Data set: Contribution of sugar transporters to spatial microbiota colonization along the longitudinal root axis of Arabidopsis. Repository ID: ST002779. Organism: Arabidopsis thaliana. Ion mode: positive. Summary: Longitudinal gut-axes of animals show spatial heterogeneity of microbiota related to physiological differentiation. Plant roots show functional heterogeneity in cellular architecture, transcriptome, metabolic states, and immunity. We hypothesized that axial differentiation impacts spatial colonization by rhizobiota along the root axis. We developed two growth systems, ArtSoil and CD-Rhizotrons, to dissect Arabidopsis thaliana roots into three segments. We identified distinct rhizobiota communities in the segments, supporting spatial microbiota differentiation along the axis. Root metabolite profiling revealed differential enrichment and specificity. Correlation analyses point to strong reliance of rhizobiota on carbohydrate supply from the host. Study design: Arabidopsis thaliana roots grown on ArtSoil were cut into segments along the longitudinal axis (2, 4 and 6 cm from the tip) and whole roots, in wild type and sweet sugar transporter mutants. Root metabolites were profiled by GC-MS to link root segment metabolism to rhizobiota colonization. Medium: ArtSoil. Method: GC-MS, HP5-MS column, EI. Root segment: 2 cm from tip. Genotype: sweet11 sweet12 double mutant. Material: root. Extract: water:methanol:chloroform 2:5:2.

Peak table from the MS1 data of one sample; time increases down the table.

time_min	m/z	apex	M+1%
20.01	172.0	1.9e3	-
20.02	239.2	1.5e4	19
20.02	201.1	7.5e3	-
20.02	313.2	5.3e3	33
20.02	329.2	4.7e3	30
20.02	111.1	4.2e3	-
20.02	83.1	3.8e3	-
20.02	71.1	3.5e3	-
20.02	95.0	3.4e3	-
20.02	247.1	3.1e3	29
20.02	67.0	2.6e3	-
20.02	70.0	2.2e3	-
20.02	139.0	2.2e3	-
20.02	82.0	2.1e3	-
20.02	202.1	1.9e3	-
20.02	417.2	3.3e3	36
20.10	246.1	2.7e3	-
20.10	145.1	4.6e3	-
20.10	95.1	4.3e3	-
20.10	159.0	4.1e3	21
20.10	70.0	3.1e3	-
20.10	157.0	2.9e3	-
20.10	231.1	2.9e3	-
20.10	330.2	2.0e3	-
20.10	215.1	1.9e3	-
20.10	313.2	9.0e3	24
20.10	111.1	6.8e3	-
20.10	71.1	5.7e3	-
20.10	213.1	5.0e3	-
20.10	132.0	4.6e3	-
20.10	97.1	4.4e3	-
20.10	143.0	4.0e3	-
20.10	98.1	3.9e3	-
20.10	113.1	3.7e3	-
20.10	139.0	3.3e3	-
20.10	84.0	2.8e3	-
20.10	109.0	2.8e3	-
20.10	172.0	2.7e3	-
20.10	173.0	2.6e3	-
20.10	82.1	2.4e3	-
